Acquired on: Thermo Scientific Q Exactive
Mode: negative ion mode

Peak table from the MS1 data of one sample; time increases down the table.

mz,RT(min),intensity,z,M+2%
119.076,5.69,4.2e4,-,-
167.066,5.69,4.2e4,-,-
345.192,5.69,4.0e4,-,-
417.213,5.69,4.0e4,-,-
153.056,5.69,3.9e4,-,-
196.983,5.69,3.8e4,-,-
124.040,5.69,3.8e4,-,-
507.280,5.69,3.7e4,-,-
168.030,5.69,3.6e4,-,-
463.255,5.69,3.6e4,-,-
242.176,5.69,3.5e4,-,-
152.047,5.69,3.5e4,-,-
136.052,5.69,3.2e4,-,-
417.249,5.69,3.2e4,-,-
230.103,5.69,3.1e4,-,-
285.182,5.69,3.0e4,-,-
108.013,5.70,3.2e5,-,-
105.955,5.70,2.3e5,-,-
311.169,5.70,1.4e5,-,-
293.176,5.70,7.0e4,-,-
203.092,5.70,5.9e4,-,-
204.968,5.70,5.8e4,-,-
124.007,5.70,5.1e4,-,-
165.040,5.70,4.1e4,-,-
118.994,5.70,4.0e4,-,-
319.140,5.70,3.9e4,-,-
219.087,5.70,3.6e4,-,-
211.134,5.70,3.4e4,-,-
474.883,5.70,3.4e4,-,-
166.051,5.70,3.2e4,-,-
149.061,5.70,3.1e4,-,-
179.918,5.71,1.4e5,-,-
123.057,5.71,1.0e5,-,-
253.086,5.71,5.4e4,-,-
122.061,5.71,4.5e4,-,-
142.023,5.71,3.6e4,-,-
158.082,5.71,3.4e4,-,-
281.108,5.72,1.6e5,-,-
181.917,5.72,5.0e4,-,-
157.050,5.72,4.8e4,-,-
